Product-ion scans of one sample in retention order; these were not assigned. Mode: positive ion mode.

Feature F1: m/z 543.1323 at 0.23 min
Mass = 365.105,543.132,201.933,363.985,366.110,203.930,185.963,243.944,180.903,367.110,365.981,203.051,364.988,196.879
I(rel) = 100,50,39,14,13,5,3,3,3,3,2,2,2,1

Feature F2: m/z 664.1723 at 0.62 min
Mass = 566.194,437.153,567.200,664.171,293.098,438.155,622.029,535.131,177.033,568.194,548.184,259.111,439.151,231.042
I(rel) = 100,73,26,26,23,14,14,13,12,11,9,8,8,8

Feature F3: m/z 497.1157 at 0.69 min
Mass = 136.061,348.070,437.155,177.033,261.124,293.098,428.038,334.126,137.064,159.057,130.048,231.041,131.043,184.096
I(rel) = 100,18,18,14,12,11,11,9,7,7,7,6,6,6

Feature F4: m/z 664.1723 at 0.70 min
Mass = 566.195,437.152,567.198,664.172,293.099,438.155,568.195,177.032,535.131,439.151,548.184,231.043,259.111,491.163
I(rel) = 100,73,25,24,23,16,13,12,12,10,9,7,7,7

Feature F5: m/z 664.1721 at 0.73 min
Mass = 566.195,437.152,293.099,567.198,664.172,438.155,177.033,568.193,535.130,259.111,439.151,548.184,231.043,184.097
I(rel) = 100,78,27,27,26,17,16,12,12,9,8,8,7,7

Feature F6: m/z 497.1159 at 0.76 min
Mass = 136.061,348.071,437.151,177.033,293.099,130.048,428.037,137.064,261.129,231.044,184.099,159.059,334.129,84.044
I(rel) = 100,18,17,12,12,10,9,7,7,6,6,6,4,4

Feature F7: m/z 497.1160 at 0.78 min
Mass = 136.061,177.032,348.070,437.153,261.127,428.037,293.099,137.064,231.045,130.048,184.098,142.087,334.126,159.057
I(rel) = 100,17,14,12,8,8,7,6,6,5,5,4,4,4

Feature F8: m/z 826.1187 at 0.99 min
Mass = 622.028,188.070,623.032,205.096,206.103,189.073,624.027,146.058,540.005,203.056
I(rel) = 100,29,15,12,3,2,2,2,1,1

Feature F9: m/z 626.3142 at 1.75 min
Mass = 623.032,624.035,541.010,622.026,559.015,478.992,477.991,542.011,540.004,476.998,274.140,331.955,626.315,393.969
I(rel) = 100,23,12,7,5,3,3,3,3,2,2,2,2,2

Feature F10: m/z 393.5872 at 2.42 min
Mass = 136.061,243.087,359.136,341.124,137.064,232.082,178.072,216.074,334.092,172.086,198.065,214.095,244.094,252.112
I(rel) = 100,16,10,10,7,7,7,5,5,4,4,3,3,3

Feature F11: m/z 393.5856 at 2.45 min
Mass = 136.061,243.087,341.122,232.086,359.135,178.070,216.081,137.062,172.087,97.029,214.072,254.121,175.083,130.050
I(rel) = 100,16,8,7,7,6,5,5,5,5,4,4,3,3

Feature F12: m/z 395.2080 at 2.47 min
Mass = 136.061,243.088,129.101,198.103,359.134,341.125,216.078,342.127,173.073,178.070,217.077,229.087,137.058,172.090
I(rel) = 100,24,18,9,9,8,7,6,5,4,4,4,4,4

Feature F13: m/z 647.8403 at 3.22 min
Mass = 647.840,129.102,114.091,257.115,519.790,316.155,142.087,344.146,326.131,520.283,190.056,70.065,110.071,173.128
I(rel) = 100,15,15,13,12,11,10,10,10,10,7,7,6,6

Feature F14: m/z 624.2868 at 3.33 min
Mass = 622.029,540.006,477.990,558.016,475.994,393.972,455.986,541.009,415.974,413.976,331.954
I(rel) = 100,11,4,4,2,2,2,2,2,2,1

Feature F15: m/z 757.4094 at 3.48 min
Mass = 284.160,383.229,256.163,384.234,285.163,496.313,185.090,375.185,342.206,244.092,129.101,213.159,185.165,262.103
I(rel) = 100,81,29,28,22,19,13,10,9,7,7,6,6,6

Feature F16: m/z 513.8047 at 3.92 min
Mass = 89.059,133.084,177.114,126.022,144.077,208.065,337.251,462.267,221.139,166.092,481.268,199.153,335.232,223.147
I(rel) = 100,95,51,48,46,42,32,29,27,27,23,21,21,20

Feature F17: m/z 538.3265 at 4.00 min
Mass = 148.003,502.259,484.250,503.263,520.267,536.237,518.225,485.250,126.022,521.273,413.264,395.257,519.230,149.999
I(rel) = 100,27,18,12,12,10,8,6,5,5,5,5,4,3

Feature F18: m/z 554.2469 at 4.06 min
Mass = 554.246,536.234,537.239,518.226,538.238,500.224,545.250,527.223,519.226,540.224,545.740
I(rel) = 100,28,11,4,2,1,1,1,1,1,1

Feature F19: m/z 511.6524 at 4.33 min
Mass = 335.237,478.261,460.252,126.022,227.142,208.063,317.225,353.250,211.150,253.155,199.145,225.165,235.152,352.158
I(rel) = 100,65,58,30,27,22,17,16,14,12,12,10,10,10

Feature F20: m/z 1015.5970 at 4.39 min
Mass = 462.267,480.277,463.271,498.288,337.253,481.281,464.274,516.298,499.291,338.255,482.283,500.291,517.299,319.241
I(rel) = 100,41,27,26,13,12,11,11,9,3,3,2,2,2

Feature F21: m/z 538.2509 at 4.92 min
Mass = 538.250,520.240,502.230,521.238,503.232,522.242,504.223,524.263
I(rel) = 100,14,7,5,3,1,1,1

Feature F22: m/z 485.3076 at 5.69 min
Mass = 485.307,483.291,483.252,482.275
I(rel) = 100,16,5,5

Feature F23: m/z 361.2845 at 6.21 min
Mass = 361.285,123.057,95.086,109.100,126.023
I(rel) = 100,12,5,4,3

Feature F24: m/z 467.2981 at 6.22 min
Mass = 467.297,465.286,156.075
I(rel) = 100,10,5

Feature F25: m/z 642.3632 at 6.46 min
Mass = 339.291,558.320,340.294,188.091,540.312,152.069,220.037,559.326,206.098,122.059,140.069,294.076,622.029,541.317
I(rel) = 100,50,40,37,17,16,16,14,13,11,10,9,8,6

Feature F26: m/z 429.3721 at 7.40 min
Mass = 165.092,371.188,355.217,166.095,373.229,205.120,353.177,372.199,311.307,230.970,370.191
I(rel) = 100,13,12,10,8,5,4,4,3,3,3

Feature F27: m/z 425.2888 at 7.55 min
Mass = 425.288,365.195,423.303,95.086,281.136,422.277
I(rel) = 100,14,11,6,5,5

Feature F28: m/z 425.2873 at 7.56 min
Mass = 425.287,365.194,422.777,331.216,313.207,422.283,339.219,303.167,423.283,355.211,281.136
I(rel) = 100,10,8,6,6,6,6,5,4,4,3

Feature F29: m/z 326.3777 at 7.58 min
Mass = 326.380,186.222,240.267,241.272,273.140
I(rel) = 100,27,21,11,5

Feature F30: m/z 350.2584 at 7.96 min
Mass = 331.215,313.205,149.013,131.001,223.048,332.218,295.193,112.028,167.022,314.207,231.143,313.271,95.087,121.033
I(rel) = 100,59,36,32,27,26,25,21,13,13,12,10,10,6

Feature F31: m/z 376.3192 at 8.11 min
Mass = 376.318,335.167,337.204,333.155,144.995,157.013,338.210,334.163
I(rel) = 100,14,12,10,5,5,4,4

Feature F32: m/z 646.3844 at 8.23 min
Mass = 325.217,217.122,261.148,326.218,161.061,218.127,175.113,391.221,367.225,205.087
I(rel) = 100,88,51,29,28,16,8,6,5,5

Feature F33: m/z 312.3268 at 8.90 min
Mass = 312.328,310.311,88.077,128.108
I(rel) = 100,26,9,5

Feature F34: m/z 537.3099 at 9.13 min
Mass = 537.312,282.280,426.793,381.800
I(rel) = 100,8,5,4

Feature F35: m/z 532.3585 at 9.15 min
Mass = 532.357,336.805,529.462,318.789,365.105
I(rel) = 100,7,6,6,5

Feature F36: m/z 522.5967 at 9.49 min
Mass = 522.597,481.288
I(rel) = 100,3

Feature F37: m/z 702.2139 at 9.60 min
Mass = 355.070,299.061,223.063,359.029,356.072,285.009,357.066,371.101,429.086,300.064,225.043,360.029,167.054,373.094
I(rel) = 100,59,54,52,34,27,23,22,20,19,18,15,14,11

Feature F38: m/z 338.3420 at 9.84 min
Mass = 135.118,97.102,121.102,109.100,114.090,296.332,102.092
I(rel) = 100,79,76,40,40,39,37

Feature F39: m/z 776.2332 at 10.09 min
Mass = 355.070,299.062,356.069,371.101,359.028,285.009,223.063,429.089,300.064,225.042,224.065,360.030,301.060,281.050
I(rel) = 100,45,40,35,34,31,23,20,17,16,13,13,13,11

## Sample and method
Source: Mus musculus
Instrument: impact
Method: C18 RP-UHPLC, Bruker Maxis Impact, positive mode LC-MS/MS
